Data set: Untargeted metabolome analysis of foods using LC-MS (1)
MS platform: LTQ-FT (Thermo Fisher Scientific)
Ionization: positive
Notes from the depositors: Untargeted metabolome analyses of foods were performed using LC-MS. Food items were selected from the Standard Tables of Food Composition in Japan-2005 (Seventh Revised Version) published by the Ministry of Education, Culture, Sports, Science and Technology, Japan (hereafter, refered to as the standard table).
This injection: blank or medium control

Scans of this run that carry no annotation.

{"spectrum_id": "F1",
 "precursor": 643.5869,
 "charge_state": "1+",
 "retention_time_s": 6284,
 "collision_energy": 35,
 "peak_list": {"223.044": 54.4,"223.799": 29.2,"298.013": 29.3,"314.329": 20.9,"332.726": 24.4,"356.392": 13.6,"371.116": 100.0,"372.225": 34.5,"403.394": 11.5,"419.438": 25.1,"520.041": 12.5,"585.644": 51.8,"612.636": 27.2,"626.502": 23.2}}

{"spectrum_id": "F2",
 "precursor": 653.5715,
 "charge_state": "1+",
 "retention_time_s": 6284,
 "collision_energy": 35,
 "peak_list": {"214.805": 7.7,"258.111": 21.6,"283.133": 9.9,"304.925": 13.0,"313.251": 11.4,"327.060": 13.1,"368.026": 6.1,"369.348": 89.5,"372.855": 19.9,"383.355": 41.1,"389.066": 15.7,"401.348": 63.4,"480.483": 16.4,"514.252": 25.7,"545.483": 16.8,"563.722": 22.2,"572.800": 13.0,"583.324": 12.4,"599.643": 6.8,"604.063": 36.0,"604.976": 73.8,"616.993": 20.9,"635.592": 100.0}}

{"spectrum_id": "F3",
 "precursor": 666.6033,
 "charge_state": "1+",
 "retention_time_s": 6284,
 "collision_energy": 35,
 "peak_list": {"306.786": 10.4,"311.995": 9.3,"474.359": 72.0,"493.106": 54.2,"600.577": 67.8,"607.495": 67.1,"610.859": 11.4,"618.227": 97.6,"629.718": 37.5,"633.234": 15.6,"635.995": 100.0,"649.789": 72.9}}

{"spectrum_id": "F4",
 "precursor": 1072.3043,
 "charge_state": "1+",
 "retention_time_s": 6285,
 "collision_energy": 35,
 "peak_list": {"404.906": 43.2,"535.493": 30.2,"607.655": 19.7,"630.704": 31.0,"719.881": 17.3,"770.678": 68.2,"912.169": 62.7,"933.186": 100.0,"940.734": 35.7,"965.053": 65.9,"1006.771": 77.9,"1027.944": 62.8}}

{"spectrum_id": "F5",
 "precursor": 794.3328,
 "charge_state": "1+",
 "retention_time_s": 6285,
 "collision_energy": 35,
 "peak_list": {"283.156": 76.2,"345.230": 31.9,"407.242": 50.5,"548.739": 30.1,"576.539": 100.0,"735.766": 17.9,"737.893": 92.0,"744.613": 53.7,"762.174": 51.9,"776.062": 52.8}}

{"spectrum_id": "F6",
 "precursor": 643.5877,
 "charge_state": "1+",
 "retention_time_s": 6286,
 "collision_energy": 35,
 "peak_list": {"186.788": 18.1,"223.091": 11.2,"239.117": 10.2,"269.086": 11.8,"297.682": 28.6,"298.814": 27.7,"301.112": 9.5,"335.406": 30.5,"355.079": 49.6,"356.204": 93.6,"371.085": 55.3,"372.087": 100.0,"373.359": 10.3,"407.453": 12.6,"418.279": 14.2,"429.083": 32.0,"433.388": 11.8,"458.541": 20.5,"475.412": 23.3,"508.335": 74.6,"557.765": 10.3,"566.596": 32.7,"593.858": 81.0,"597.523": 48.2,"599.333": 27.3,"611.272": 22.9,"612.229": 60.0,"626.548": 40.2,"627.219": 11.2}}

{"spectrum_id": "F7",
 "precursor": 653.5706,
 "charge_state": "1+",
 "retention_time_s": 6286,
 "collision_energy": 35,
 "peak_list": {"205.129": 14.6,"214.941": 11.3,"259.199": 19.3,"289.829": 11.7,"355.723": 24.5,"369.156": 55.0,"373.367": 12.2,"383.251": 100.0,"389.212": 13.1,"583.289": 20.5,"585.395": 9.8,"617.455": 20.9,"623.345": 7.0,"635.492": 35.7,"636.385": 25.3}}

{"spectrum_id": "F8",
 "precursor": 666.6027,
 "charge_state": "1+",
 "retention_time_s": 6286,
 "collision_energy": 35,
 "peak_list": {"205.915": 23.4,"237.187": 48.9,"241.095": 64.2,"297.265": 46.5,"303.379": 32.3,"305.220": 27.4,"343.173": 9.4,"368.935": 36.8,"370.309": 21.9,"375.452": 37.5,"385.285": 54.1,"393.150": 23.9,"396.969": 24.3,"398.442": 46.1,"415.208": 9.4,"416.392": 15.6,"417.270": 20.1,"436.971": 12.7,"449.374": 27.0,"474.213": 15.6,"499.204": 22.9,"509.666": 72.8,"510.274": 15.6,"551.099": 11.5,"552.607": 37.6,"595.412": 24.4,"599.724": 18.0,"608.895": 9.6,"618.586": 100.0,"621.609": 40.0,"624.192": 54.2,"631.873": 65.5,"636.452": 13.5,"648.613": 73.0,"649.476": 22.9,"650.294": 21.8}}

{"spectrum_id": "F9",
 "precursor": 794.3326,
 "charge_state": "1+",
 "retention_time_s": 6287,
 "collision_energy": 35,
 "peak_list": {"210.929": 5.1,"488.284": 5.1,"564.073": 39.2,"570.441": 53.1,"595.466": 55.3,"608.934": 6.7,"632.809": 36.2,"737.867": 16.8,"744.974": 49.6,"747.964": 19.3,"763.470": 39.4,"775.873": 100.0}}

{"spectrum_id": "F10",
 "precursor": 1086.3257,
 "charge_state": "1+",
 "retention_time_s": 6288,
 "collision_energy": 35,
 "peak_list": {"327.253": 87.1,"328.265": 20.5,"341.963": 82.9,"355.123": 76.8,"356.229": 13.3,"359.179": 33.7,"371.057": 20.5,"445.257": 100.0,"445.987": 9.7,"467.568": 46.9,"560.904": 24.8,"565.320": 27.1,"650.904": 18.1,"682.927": 35.0,"744.800": 16.8,"757.854": 39.7,"761.720": 28.9,"799.936": 14.6,"801.035": 13.3,"814.658": 61.4,"828.951": 9.7,"928.505": 45.2,"971.175": 11.1,"1019.380": 10.9,"1026.875": 15.6,"1037.688": 49.3,"1055.707": 22.8,"1068.108": 49.6,"1069.361": 19.3}}

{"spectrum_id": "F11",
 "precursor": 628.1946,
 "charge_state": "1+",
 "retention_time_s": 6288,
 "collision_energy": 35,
 "peak_list": {"213.114": 2.8,"218.863": 4.9,"237.152": 1.7,"265.267": 3.2,"278.040": 4.3,"303.063": 6.5,"308.842": 2.2,"325.674": 1.1,"375.276": 10.7,"395.332": 3.5,"396.226": 9.9,"397.264": 1.1,"417.110": 5.1,"419.004": 4.3,"422.011": 3.6,"425.371": 3.3,"477.109": 2.2,"503.532": 9.0,"507.024": 9.1,"541.307": 2.3,"542.345": 2.8,"553.353": 3.9,"557.446": 3.6,"561.603": 2.9,"565.037": 2.1,"577.759": 7.5,"585.357": 4.0,"595.396": 5.3,"597.251": 4.6,"598.930": 1.5,"610.186": 4.3,"611.360": 100.0}}

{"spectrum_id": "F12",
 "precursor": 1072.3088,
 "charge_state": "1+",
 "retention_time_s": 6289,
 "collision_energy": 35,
 "peak_list": {"318.658": 10.2,"453.460": 36.7,"523.715": 30.6,"552.496": 36.0,"767.720": 24.9,"769.795": 9.2,"795.640": 11.3,"809.610": 10.3,"913.131": 22.6,"953.804": 27.8,"969.793": 26.2,"984.910": 100.0,"1006.028": 9.2,"1013.285": 10.3,"1023.813": 45.9,"1028.744": 30.3,"1055.981": 13.3}}

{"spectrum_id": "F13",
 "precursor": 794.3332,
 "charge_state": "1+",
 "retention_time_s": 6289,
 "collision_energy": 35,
 "peak_list": {"316.309": 35.6,"355.081": 41.9,"416.409": 31.2,"453.313": 9.6,"504.977": 50.0,"522.394": 20.3,"551.353": 40.6,"593.813": 25.8,"634.045": 40.6,"661.568": 54.1,"679.751": 23.3,"680.407": 40.6,"719.629": 13.5,"737.147": 100.0,"745.877": 46.1,"747.820": 28.5,"762.362": 25.7,"776.352": 33.8}}

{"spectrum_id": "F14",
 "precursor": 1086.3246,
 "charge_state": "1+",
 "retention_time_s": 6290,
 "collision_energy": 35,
 "peak_list": {"327.056": 31.1,"355.143": 100.0,"356.049": 32.5,"371.262": 14.2,"530.233": 28.7,"705.724": 55.0,"785.341": 17.1,"832.316": 14.2,"910.606": 25.5,"1001.922": 26.9,"1010.062": 70.8,"1015.164": 81.4,"1016.057": 35.2,"1043.156": 17.2,"1051.758": 38.1}}

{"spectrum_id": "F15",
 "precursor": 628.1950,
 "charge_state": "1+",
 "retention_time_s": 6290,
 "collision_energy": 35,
 "peak_list": {"267.191": 1.8,"271.090": 3.1,"286.885": 3.8,"297.229": 2.3,"300.138": 2.4,"313.199": 2.6,"355.153": 1.7,"367.364": 2.3,"375.141": 2.5,"380.763": 2.6,"394.132": 1.1,"404.134": 1.4,"414.789": 1.8,"417.117": 3.0,"418.715": 2.0,"419.501": 1.5,"436.383": 2.0,"453.236": 3.2,"467.204": 1.7,"471.526": 3.0,"507.385": 2.9,"516.453": 3.6,"534.861": 5.1,"556.424": 2.0,"560.496": 1.5,"561.797": 1.5,"565.622": 1.3,"578.526": 7.3,"579.167": 3.7,"581.654": 2.5,"586.229": 2.4,"592.330": 2.0,"593.394": 2.1,"597.522": 4.2,"610.081": 10.1,"611.196": 100.0}}

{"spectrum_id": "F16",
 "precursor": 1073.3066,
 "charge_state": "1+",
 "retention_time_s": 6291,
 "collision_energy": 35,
 "peak_list": {"338.365": 37.3,"727.495": 61.3,"737.639": 69.4,"962.899": 43.2,"1013.090": 100.0,"1026.464": 32.8,"1055.794": 98.4}}

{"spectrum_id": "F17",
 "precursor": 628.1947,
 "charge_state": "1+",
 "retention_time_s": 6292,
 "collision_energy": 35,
 "peak_list": {"190.936": 2.2,"225.202": 4.6,"251.185": 3.5,"264.926": 1.7,"302.118": 2.6,"312.986": 1.5,"337.254": 1.7,"347.388": 3.9,"357.362": 2.1,"371.155": 2.5,"372.261": 1.5,"374.187": 2.5,"375.272": 5.5,"383.703": 5.2,"388.353": 5.5,"404.416": 1.9,"445.374": 3.8,"457.413": 4.9,"463.385": 1.6,"476.661": 3.7,"477.283": 1.9,"483.343": 1.7,"507.154": 10.3,"509.607": 4.4,"518.431": 3.5,"523.184": 4.7,"539.593": 2.5,"561.695": 3.8,"567.418": 2.0,"583.647": 4.3,"592.444": 1.4,"596.404": 1.7,"597.589": 5.4,"609.377": 7.0,"611.188": 100.0,"628.191": 1.5}}

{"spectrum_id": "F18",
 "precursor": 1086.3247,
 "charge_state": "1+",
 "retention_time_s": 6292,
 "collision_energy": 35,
 "peak_list": {"326.975": 96.4,"429.361": 53.1,"679.753": 100.0}}

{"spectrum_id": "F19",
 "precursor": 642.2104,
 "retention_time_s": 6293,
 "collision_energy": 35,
 "peak_list": {"207.010": 5.3,"222.967": 13.6,"248.137": 3.8,"266.893": 8.2,"268.941": 3.3,"297.142": 11.8,"303.331": 2.7,"311.706": 2.7,"341.113": 9.7,"355.008": 48.8,"357.214": 4.8,"359.658": 2.7,"368.236": 6.5,"371.080": 100.0,"375.339": 4.6,"381.341": 8.0,"401.370": 3.6,"429.238": 16.7,"444.893": 37.3,"445.526": 10.0,"477.413": 2.8,"492.297": 5.0,"507.132": 34.5,"560.279": 3.9,"565.224": 2.7,"574.033": 8.4,"578.619": 9.0,"584.082": 5.3,"586.768": 2.6,"592.954": 25.6,"597.449": 5.6,"598.409": 4.9,"606.420": 4.9,"611.276": 20.5,"624.504": 10.7,"625.351": 11.6}}

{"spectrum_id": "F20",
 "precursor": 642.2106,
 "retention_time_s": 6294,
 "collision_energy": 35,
 "peak_list": {"223.100": 5.8,"238.917": 3.5,"267.021": 7.3,"271.144": 4.6,"281.189": 21.0,"284.721": 17.2,"291.102": 5.3,"297.163": 9.0,"323.374": 2.1,"354.942": 65.3,"371.041": 100.0,"373.181": 2.7,"389.228": 1.6,"429.213": 1.1,"436.162": 5.8,"444.957": 31.2,"448.542": 8.6,"467.283": 3.3,"476.865": 4.1,"491.107": 15.0,"507.291": 23.1,"510.597": 12.0,"525.976": 3.3,"566.379": 7.6,"581.379": 1.7,"592.751": 19.6,"607.103": 2.6,"607.771": 2.4,"610.692": 3.7,"611.481": 15.0,"623.606": 3.8,"625.454": 10.2}}

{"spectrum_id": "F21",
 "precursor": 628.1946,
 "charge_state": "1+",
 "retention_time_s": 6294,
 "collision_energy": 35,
 "peak_list": {"207.124": 1.2,"209.103": 2.1,"222.059": 1.5,"253.173": 3.5,"273.329": 1.9,"281.217": 4.8,"345.915": 4.0,"348.319": 2.0,"373.077": 1.5,"400.663": 3.5,"417.469": 1.9,"436.975": 1.8,"454.206": 3.7,"465.327": 1.4,"477.398": 1.6,"496.381": 2.8,"501.830": 2.4,"507.059": 7.5,"507.672": 2.5,"508.380": 3.2,"515.290": 1.1,"516.806": 1.6,"522.327": 1.7,"526.581": 1.8,"535.169": 1.5,"543.718": 1.1,"555.375": 1.2,"562.821": 3.5,"579.266": 3.6,"580.407": 2.9,"583.825": 1.6,"597.292": 5.7,"598.449": 1.6,"609.419": 2.0,"611.195": 100.0,"612.097": 19.8}}

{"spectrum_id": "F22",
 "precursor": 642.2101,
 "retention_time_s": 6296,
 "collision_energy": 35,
 "peak_list": {"209.118": 3.6,"222.972": 14.1,"266.969": 15.0,"279.201": 5.9,"280.926": 6.0,"290.982": 4.4,"298.936": 7.5,"348.413": 6.8,"355.066": 34.8,"371.067": 100.0,"403.322": 2.7,"429.175": 7.7,"432.725": 15.5,"444.991": 29.9,"467.433": 8.9,"489.271": 4.2,"498.565": 11.7,"507.289": 29.1,"510.427": 19.7,"515.459": 32.5,"566.468": 7.1,"567.452": 6.2,"574.512": 3.9,"593.307": 11.5,"610.323": 3.6,"611.268": 35.4,"624.456": 6.8,"625.071": 9.0}}

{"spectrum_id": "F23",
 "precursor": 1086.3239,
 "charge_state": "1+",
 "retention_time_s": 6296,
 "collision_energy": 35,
 "peak_list": {"504.012": 100.0,"643.168": 22.9,"1044.304": 17.6}}

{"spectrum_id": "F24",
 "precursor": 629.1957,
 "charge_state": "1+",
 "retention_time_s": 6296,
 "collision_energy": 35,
 "peak_list": {"223.972": 4.7,"239.106": 17.6,"327.345": 2.7,"346.321": 6.2,"371.065": 6.2,"371.765": 4.7,"376.070": 5.3,"398.186": 5.4,"416.484": 4.4,"417.095": 6.2,"419.232": 4.4,"469.935": 3.9,"477.348": 3.3,"478.102": 10.3,"478.993": 5.6,"486.229": 3.0,"500.472": 5.6,"508.430": 27.5,"516.248": 6.8,"535.445": 3.0,"559.413": 8.8,"579.476": 14.7,"593.276": 7.7,"597.211": 7.9,"611.256": 100.0,"612.370": 4.5}}

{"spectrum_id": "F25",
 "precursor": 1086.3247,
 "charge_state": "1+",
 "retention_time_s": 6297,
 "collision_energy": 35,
 "peak_list": {"325.223": 55.6,"327.005": 74.5,"341.111": 84.8,"356.267": 13.6,"371.270": 100.0,"417.272": 36.8,"429.067": 33.5,"442.837": 22.5,"568.799": 80.1,"677.303": 61.3,"697.765": 55.9,"740.022": 62.6,"757.018": 18.0,"829.739": 99.5,"1017.299": 18.0,"1027.717": 86.7,"1036.632": 56.1,"1037.685": 76.5,"1038.616": 69.0,"1052.702": 24.6,"1057.042": 18.0,"1070.064": 50.1}}

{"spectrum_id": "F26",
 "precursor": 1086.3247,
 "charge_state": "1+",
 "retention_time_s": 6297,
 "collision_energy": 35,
 "peak_list": {"355.135": 38.2,"371.088": 37.3,"383.017": 36.4,"401.318": 17.3,"501.690": 11.9,"564.679": 16.7,"600.718": 25.5,"659.657": 30.7,"737.797": 22.6,"793.542": 29.5,"946.594": 100.0,"952.061": 13.0,"967.700": 8.0,"1037.072": 68.6,"1055.168": 63.6,"1068.189": 34.3}}

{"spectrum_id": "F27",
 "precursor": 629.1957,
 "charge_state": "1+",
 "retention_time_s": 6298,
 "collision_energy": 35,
 "peak_list": {"243.138": 2.5,"268.974": 2.4,"287.159": 4.2,"330.681": 1.8,"356.200": 1.9,"369.435": 1.4,"391.115": 5.6,"403.440": 2.0,"414.838": 5.1,"419.158": 5.3,"486.503": 3.2,"503.234": 1.4,"505.486": 6.4,"506.652": 9.1,"507.396": 11.3,"508.449": 8.4,"519.749": 3.9,"535.295": 2.7,"538.505": 2.1,"539.928": 1.2,"545.235": 3.7,"551.622": 1.7,"553.157": 6.6,"561.122": 3.8,"565.534": 4.4,"569.294": 4.6,"592.285": 1.8,"593.149": 6.4,"597.550": 1.9,"611.245": 100.0,"612.218": 39.3,"613.946": 2.7}}

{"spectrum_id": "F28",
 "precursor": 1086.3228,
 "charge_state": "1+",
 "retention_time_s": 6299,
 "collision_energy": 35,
 "peak_list": {"370.984": 20.4,"396.424": 39.5,"429.120": 100.0,"445.054": 66.3,"448.366": 57.3,"478.174": 48.7,"589.482": 21.5,"744.527": 48.0,"749.611": 18.6,"825.275": 25.9,"1027.735": 42.4,"1054.587": 29.6}}

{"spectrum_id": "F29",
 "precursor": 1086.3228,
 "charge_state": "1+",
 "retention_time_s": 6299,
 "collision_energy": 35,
 "peak_list": {"343.215": 24.6,"404.041": 21.2,"431.141": 45.7,"505.257": 28.5,"621.152": 26.4,"1003.080": 100.0,"1039.802": 94.7}}

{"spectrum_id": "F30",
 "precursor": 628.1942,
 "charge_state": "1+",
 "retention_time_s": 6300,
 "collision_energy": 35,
 "peak_list": {"256.307": 10.0,"267.027": 11.3,"309.111": 5.4,"327.207": 18.0,"342.265": 10.0,"355.235": 28.4,"393.482": 15.3,"417.732": 30.2,"431.350": 18.1,"501.606": 18.8,"508.190": 25.3,"509.368": 12.7,"546.722": 8.0,"562.712": 29.4,"563.701": 18.7,"569.435": 16.1,"577.068": 7.4,"594.586": 12.7,"595.464": 22.0,"599.691": 25.4,"612.237": 100.0,"613.339": 43.2}}

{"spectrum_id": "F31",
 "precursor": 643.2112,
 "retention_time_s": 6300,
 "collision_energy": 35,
 "peak_list": {"207.112": 4.7,"222.934": 7.5,"224.763": 3.1,"250.758": 3.8,"267.135": 7.5,"278.053": 10.6,"282.292": 14.0,"286.090": 4.7,"355.091": 46.7,"356.172": 40.5,"372.023": 43.7,"391.209": 16.0,"397.171": 2.5,"402.430": 9.3,"403.117": 3.8,"430.083": 15.6,"433.069": 15.0,"445.033": 46.5,"446.060": 22.9,"504.300": 10.6,"507.122": 12.8,"575.569": 11.0,"592.846": 2.5,"593.668": 5.0,"596.627": 5.0,"611.450": 53.9,"612.326": 3.2,"615.607": 14.9,"624.421": 8.5,"625.183": 100.0,"625.887": 6.1}}

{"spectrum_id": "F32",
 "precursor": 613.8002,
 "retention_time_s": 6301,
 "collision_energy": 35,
 "peak_list": {"268.627": 20.0,"596.259": 100.0}}

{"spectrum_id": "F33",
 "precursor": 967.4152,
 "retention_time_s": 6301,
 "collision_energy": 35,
 "peak_list": {"762.660": 100.0}}

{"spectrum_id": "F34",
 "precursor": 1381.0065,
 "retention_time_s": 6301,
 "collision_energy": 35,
 "peak_list": {"1268.546": 100.0,"1336.657": 95.9}}

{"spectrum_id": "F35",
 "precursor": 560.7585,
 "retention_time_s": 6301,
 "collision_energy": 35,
 "peak_list": {"352.339": 21.9,"425.484": 100.0,"487.153": 36.9,"519.215": 42.5,"525.209": 28.6,"528.089": 10.2,"551.439": 52.1}}

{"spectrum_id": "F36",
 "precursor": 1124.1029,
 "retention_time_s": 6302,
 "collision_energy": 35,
 "peak_list": {"399.394": 100.0,"878.174": 24.6,"1064.236": 38.3}}

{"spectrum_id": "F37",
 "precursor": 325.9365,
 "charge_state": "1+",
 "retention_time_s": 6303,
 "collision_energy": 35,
 "peak_list": {"253.940": 10.1,"266.048": 7.2,"268.044": 4.3,"269.177": 100.0,"270.002": 4.0,"285.052": 78.0,"297.854": 12.2}}

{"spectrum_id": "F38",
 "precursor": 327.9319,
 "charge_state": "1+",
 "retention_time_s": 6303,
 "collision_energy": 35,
 "peak_list": {"132.931": 3.0,"141.946": 4.1,"144.979": 3.4,"195.160": 1.6,"217.261": 3.2,"236.288": 4.2,"256.844": 2.2,"282.283": 9.5,"284.079": 10.3,"286.818": 100.0,"288.078": 7.5,"301.186": 8.6,"304.790": 22.0,"307.730": 5.1,"314.215": 9.7}}

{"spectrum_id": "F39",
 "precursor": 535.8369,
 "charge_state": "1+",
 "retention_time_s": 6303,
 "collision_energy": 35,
 "peak_list": {"239.190": 12.2,"366.220": 40.8,"395.962": 21.4,"421.022": 40.0,"424.053": 10.3,"439.988": 21.7,"490.251": 25.6,"494.925": 12.1,"518.398": 76.5,"519.478": 32.9,"528.835": 100.0}}

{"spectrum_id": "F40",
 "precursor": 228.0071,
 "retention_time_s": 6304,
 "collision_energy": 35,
 "peak_list": {"186.871": 100.0,"207.483": 1.9}}
